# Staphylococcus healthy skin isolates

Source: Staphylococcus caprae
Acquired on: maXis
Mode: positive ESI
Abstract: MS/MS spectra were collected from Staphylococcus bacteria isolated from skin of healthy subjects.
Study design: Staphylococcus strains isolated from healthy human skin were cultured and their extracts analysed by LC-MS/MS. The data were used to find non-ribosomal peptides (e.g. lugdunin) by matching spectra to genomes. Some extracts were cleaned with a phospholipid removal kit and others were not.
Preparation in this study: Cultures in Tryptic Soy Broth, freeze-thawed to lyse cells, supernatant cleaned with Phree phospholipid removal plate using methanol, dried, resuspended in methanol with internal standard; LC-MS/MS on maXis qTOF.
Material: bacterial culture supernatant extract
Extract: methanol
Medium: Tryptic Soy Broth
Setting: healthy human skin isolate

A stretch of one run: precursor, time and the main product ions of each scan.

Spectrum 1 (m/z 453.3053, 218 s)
strong, over 15%: 166.084, 229.153, 453.309, 116.070, 326.170, 225.062, 120.079, 245.125
weak, up to 15%: 217.131, 230.151, 215.140, 227.113, 229.090, 265.158, 171.113, 167.081, 177.069, 199.110, 239.165, 228.103, 338.248, 415.232, 340.222, 234.119, 247.120, 366.170, 199.144, 159.101, 378.192, 244.123, 102.061, 263.136, 394.197, 171.060, 199.085, 261.136

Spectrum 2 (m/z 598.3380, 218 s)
strong, over 15%: 344.179, 270.179, 229.155, 342.186, 171.111, 245.126, 329.181, 227.098, 271.181, 263.135, 583.320, 455.262, 326.203, 345.188, 360.188, 199.104
weak, up to 15%: 427.275, 230.159, 437.195, 183.112, 330.201, 584.332, 326.167, 228.102, 415.207, 367.235, 155.078, 230.111, 243.161, 268.163, 246.129, 189.113, 215.137, 212.102, 116.065, 244.122

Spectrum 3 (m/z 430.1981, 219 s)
strong, over 15%: 229.155, 299.103, 298.174, 230.158, 174.059
weak, up to 15%: 228.154, 227.156, 316.165, 271.109, 158.083, 299.178, 171.093, 312.167, 132.078, 384.182, 216.139, 183.143, 296.106, 166.088, 300.121, 127.080, 315.177, 301.140, 116.070, 194.162, 399.133, 290.163, 326.198, 130.068, 100.038, 225.135, 229.090, 355.187, 239.163, 86.097, 283.185

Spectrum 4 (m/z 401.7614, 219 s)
strong, over 15%: 116.070, 229.152, 362.183, 110.073, 251.152, 400.243
weak, up to 15%: 230.158, 366.179, 384.219, 245.134, 244.129, 129.105, 234.117, 358.155, 364.230, 400.213, 247.127, 251.095, 184.051, 385.206, 257.201, 367.212, 310.211, 364.207, 254.074, 100.076, 161.105, 223.158, 386.195, 252.167, 334.180, 235.139, 329.193, 344.183, 279.167, 334.138

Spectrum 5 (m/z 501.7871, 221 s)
strong, over 15%: 229.153, 383.223, 213.160, 185.162, 376.221, 384.234, 286.177
weak, up to 15%: 116.073, 245.128, 399.209, 136.076, 217.137, 120.080, 132.103, 214.166, 214.151, 213.117, 263.136, 185.125, 376.254, 285.171, 212.097, 228.133, 230.157, 244.129, 243.130, 155.082, 382.689, 340.173, 385.238, 397.195, 233.121, 310.219, 244.156, 383.154, 337.218

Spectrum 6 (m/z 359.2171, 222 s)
strong, over 15%: 116.072, 229.153, 234.105, 166.059, 233.116, 277.164, 197.056, 279.140, 251.130, 263.133, 252.149, 102.045, 116.030, 197.097, 230.153, 167.064, 230.107, 280.148, 116.056, 117.067, 229.115, 243.099, 168.093, 227.096, 222.131, 136.055, 185.139, 198.072, 181.130, 293.167, 226.147, 141.105, 153.068, 103.073, 107.065, 327.136

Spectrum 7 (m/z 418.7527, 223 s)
strong, over 15%: 229.153
weak, up to 15%: 285.132, 398.212, 230.155, 376.188, 268.105, 116.073, 251.153, 263.141, 211.145, 120.082, 353.705, 167.114, 286.150, 110.072, 287.108, 211.121, 215.145, 212.130, 257.139, 365.221, 223.156, 234.121, 261.130, 377.198, 416.228, 101.067, 230.112, 212.113, 380.203, 166.096, 291.084, 271.084, 360.199, 86.098, 269.116

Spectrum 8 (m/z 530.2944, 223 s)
strong, over 15%: 229.152, 530.292
weak, up to 15%: 244.127, 195.111, 116.069, 215.136, 230.161, 245.118, 302.145, 399.202, 213.123, 254.144, 227.095, 399.123, 205.095, 155.075, 198.146, 183.134, 514.266, 86.099, 303.152, 229.103, 223.135, 318.214, 528.329, 469.230, 424.230, 230.120, 249.112, 376.218, 226.164, 377.880, 294.162, 504.276, 170.053, 188.074

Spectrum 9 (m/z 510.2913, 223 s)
strong, over 15%: 282.143, 116.071, 395.221, 229.152, 283.150, 510.285, 396.229
weak, up to 15%: 171.146, 185.164, 245.122, 264.137, 246.116, 455.261, 183.150, 136.067, 211.131, 236.139, 341.193, 236.113, 199.134, 331.168, 263.140, 367.229, 198.129, 508.298, 244.102, 286.110, 337.243, 383.208, 247.138, 233.104, 96.074, 130.046, 206.166, 327.183, 405.143

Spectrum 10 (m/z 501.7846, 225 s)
strong, over 15%: 229.154, 383.228, 213.158, 185.162, 245.127, 230.155, 376.226, 384.226, 217.137
weak, up to 15%: 286.173, 399.202, 136.076, 263.140, 155.082, 86.096, 279.172, 261.125, 116.068, 211.144, 252.132, 358.215, 473.286, 365.209, 268.163, 235.140, 184.151, 337.213, 244.085, 120.079, 233.125, 286.135, 388.187, 214.121, 199.126, 183.149, 244.147

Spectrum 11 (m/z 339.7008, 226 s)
strong, over 15%: 116.070, 212.115, 325.204, 185.107, 195.090
weak, up to 15%: 213.118, 309.176, 325.144, 280.183, 262.052, 217.081, 274.876, 325.038, 269.116, 235.115, 86.101, 197.061, 247.143, 337.083, 238.114, 225.101, 326.178, 125.075, 331.174, 281.166, 167.151, 237.046, 258.156, 268.158, 169.081, 251.127, 280.094, 223.089, 172.104, 202.052, 214.123

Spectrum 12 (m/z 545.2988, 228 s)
strong, over 15%: 229.151, 201.122, 300.190, 326.202, 360.188, 217.134, 230.158, 383.228, 384.238, 327.210, 173.130, 199.146, 202.117, 200.135, 235.136, 414.184
weak, up to 15%: 211.140, 201.090, 182.044, 261.136, 226.114, 356.144, 302.197, 301.206, 116.068, 443.330, 463.237, 384.214, 521.276, 267.108, 286.153, 315.134, 463.264, 464.269, 169.132, 227.094

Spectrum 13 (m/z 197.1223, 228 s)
strong, over 15%: 169.134, 149.107, 156.050, 123.089, 138.065, 170.134, 122.092, 141.126, 141.094

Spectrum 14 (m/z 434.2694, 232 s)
strong, over 15%: 395.261, 132.102, 296.199, 197.130, 169.129, 120.080, 294.190, 396.268, 198.124, 367.274, 297.194, 393.246, 171.148
weak, up to 15%: 86.098, 394.240, 245.134, 217.124, 295.182, 280.173, 170.136, 116.073, 365.245, 279.170, 229.110, 195.106, 295.693, 342.185, 366.259, 235.171, 190.136, 311.173, 340.129, 197.081, 270.098, 240.167, 372.239

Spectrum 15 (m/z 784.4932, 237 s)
strong, over 15%: 473.273, 360.191, 263.137, 376.221, 245.124, 474.283, 195.111, 361.194
weak, up to 15%: 215.140, 229.143, 233.167, 377.223, 344.189, 217.132, 279.166, 231.167, 583.322, 587.346, 586.370, 442.265, 782.474, 343.181, 261.161, 358.151, 213.167, 472.297, 293.184, 574.371, 310.157, 265.157, 233.088, 167.113, 620.342, 313.983, 172.146, 217.103

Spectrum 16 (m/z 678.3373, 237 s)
strong, over 15%: 325.140, 678.333, 183.148, 258.061, 326.207, 211.142, 353.137, 360.195, 326.146, 229.151, 240.051, 327.210, 563.263, 184.152, 215.139, 263.136
weak, up to 15%: 377.181, 354.132, 226.120, 200.137, 246.127, 245.132, 201.121, 245.116, 337.224, 450.168, 247.116, 227.101, 399.209, 340.157, 383.220, 244.129, 307.127, 308.198, 136.076, 408.209

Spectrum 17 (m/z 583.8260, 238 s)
strong, over 15%: 344.179, 360.191, 241.157, 263.138, 229.158, 116.069, 230.105, 242.148, 342.184, 345.188, 183.151
weak, up to 15%: 233.159, 217.138, 356.160, 215.139, 326.213, 455.262, 245.102, 241.112, 225.143, 136.073, 383.232, 195.143, 118.088, 440.244, 247.137, 354.174, 116.039, 339.208, 361.189, 427.225, 213.116, 346.189, 209.093, 185.126, 408.220

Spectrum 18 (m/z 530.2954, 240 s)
strong, over 15%: 229.156, 530.295, 283.100, 229.126, 376.226, 230.160, 255.113, 244.130, 129.104, 227.119, 394.221
weak, up to 15%: 211.142, 248.135, 212.072, 284.116, 380.160, 369.099, 227.084, 263.133, 264.111, 133.085, 269.198, 207.115, 197.132, 114.086, 231.155, 418.212, 117.062, 185.089, 345.156, 386.211, 527.247, 194.167, 199.131, 301.129, 203.062

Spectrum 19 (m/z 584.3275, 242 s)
strong, over 15%: 344.180, 231.119, 326.207, 199.108, 211.141, 327.214, 259.108, 360.196, 492.258, 229.120, 116.070, 454.238, 227.099, 230.155, 215.134, 229.148, 241.148, 261.122, 230.117, 183.142, 183.111, 263.149, 245.156, 294.179, 166.095, 355.157, 436.199, 172.057, 380.208, 581.349, 529.180, 147.107, 345.190, 167.052, 471.241, 172.154

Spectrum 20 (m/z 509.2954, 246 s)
strong, over 15%: 281.150, 394.239, 229.153, 282.146, 245.119, 326.196, 281.118
weak, up to 15%: 181.134, 263.133, 173.088, 509.292, 295.083, 133.076, 323.106, 168.077, 230.150, 259.191, 211.137, 266.169, 283.159, 166.089, 259.134, 341.215, 217.131, 366.207, 378.192, 215.083, 232.168, 461.210, 215.129, 226.068, 252.102, 184.154, 327.213, 342.173, 370.999

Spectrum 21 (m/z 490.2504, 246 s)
strong, over 15%: 229.154
weak, up to 15%: 359.157, 230.155, 183.147, 132.103, 140.049, 116.070, 117.064, 197.125, 215.144, 214.134, 221.146, 263.105, 292.194, 302.167, 268.113, 199.171, 241.075, 304.158, 488.206, 488.237, 242.131, 279.059, 472.192, 254.098, 211.050, 211.141, 308.264, 339.203, 136.074, 235.106, 246.139, 120.088, 173.097, 188.146, 262.141

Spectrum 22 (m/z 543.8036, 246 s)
strong, over 15%: 116.071, 229.152
weak, up to 15%: 326.207, 218.097, 230.160, 245.113, 533.242, 132.104, 234.144, 473.272, 283.123, 255.114, 337.168, 183.149, 159.113, 198.134, 376.212, 360.189, 233.139, 392.172, 474.285, 211.106, 311.162, 209.164, 365.158, 312.201, 231.101, 501.267, 268.089, 244.126, 342.190, 496.225, 154.090, 300.163, 183.113, 246.133

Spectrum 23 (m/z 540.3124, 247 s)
strong, over 15%: 116.070, 473.280, 229.159, 132.098, 211.138, 233.139, 342.165, 183.147, 313.147, 314.184, 279.154, 217.132
weak, up to 15%: 215.138, 364.245, 120.084, 228.133, 382.159, 392.166, 296.196, 465.272, 474.281, 425.236, 264.115, 252.173, 433.936, 505.243, 184.146, 244.123, 284.141, 185.116, 100.076, 169.112, 195.109, 367.225, 355.194, 234.091

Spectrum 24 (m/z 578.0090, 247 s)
strong, over 15%: 200.139, 473.271, 229.152, 197.131, 228.133, 576.350, 344.184, 296.197, 474.280, 225.153, 245.111, 132.105, 537.304, 120.079
weak, up to 15%: 279.174, 575.298, 229.128, 142.103, 345.189, 116.069, 342.184, 197.168, 576.282, 488.284, 475.277, 455.239, 340.057, 211.140, 391.239, 223.130, 343.182, 308.186, 230.110, 340.160, 326.211, 201.147

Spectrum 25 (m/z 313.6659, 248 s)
strong, over 15%: 273.134, 116.071, 301.130, 178.058, 206.054
weak, up to 15%: 274.134, 302.132, 160.052, 188.045, 183.150, 211.140, 117.075, 242.153, 205.066, 231.085, 142.079, 161.055, 206.021, 224.124, 139.103, 130.121, 111.082, 86.095, 295.232, 207.051, 255.119

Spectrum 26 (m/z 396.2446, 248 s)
strong, over 15%: 229.152, 116.074, 218.115, 325.211
weak, up to 15%: 212.095, 185.104, 227.132, 212.112, 208.015, 350.212, 326.223, 280.182, 204.111, 208.095, 183.150, 211.125, 256.116, 167.049, 380.115, 354.195, 235.181, 378.178, 380.218, 298.123, 213.120, 195.090, 342.232, 316.983, 223.058, 184.097, 290.114, 308.146, 212.922

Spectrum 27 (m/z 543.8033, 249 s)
strong, over 15%: 116.069, 229.156, 207.115, 244.128, 233.144, 261.138, 542.230, 284.164, 358.193, 486.776, 183.151, 475.223
weak, up to 15%: 355.155, 187.096, 477.166, 209.103, 230.113, 501.281, 387.179, 326.205, 169.134, 213.094, 296.190, 279.207, 480.852, 507.495, 228.102, 245.121, 323.116, 337.223, 268.152, 473.154, 120.049, 512.165, 201.114, 211.143

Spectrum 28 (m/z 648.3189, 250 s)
strong, over 15%: 648.312, 295.112, 116.070, 244.125, 227.104, 348.186, 296.191, 552.256
weak, up to 15%: 245.138, 313.107, 240.172, 421.169, 230.113, 347.110, 209.095, 226.114, 245.115, 401.307, 228.179, 258.092, 266.110, 241.143, 341.127, 531.245, 229.157, 304.176, 337.174, 408.289, 620.331, 258.135, 297.062, 264.162, 243.055, 292.134, 295.786, 326.200

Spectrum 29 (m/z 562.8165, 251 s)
strong, over 15%: 344.178, 229.154, 199.143, 118.086, 245.123, 455.274, 560.292, 102.052, 342.185, 215.125, 278.187, 278.116, 184.153, 344.143, 199.110, 203.101, 260.143, 361.191, 247.155, 377.165, 207.130, 317.153, 464.739, 345.183, 427.195, 342.155, 273.154, 423.181, 271.161, 276.123, 463.754, 560.218, 472.220, 253.136, 389.243, 404.168

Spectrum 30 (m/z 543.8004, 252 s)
strong, over 15%: 116.071, 229.157, 233.138
weak, up to 15%: 261.138, 358.188, 473.275, 120.059, 183.148, 230.151, 118.076, 229.128, 215.136, 533.252, 505.253, 234.133, 245.113, 212.101, 343.191, 139.131, 192.113, 230.105, 365.103, 387.196, 365.167, 364.170, 183.115, 250.910, 262.109, 360.166, 337.163, 359.181, 374.140, 311.164, 348.171, 273.091, 130.066
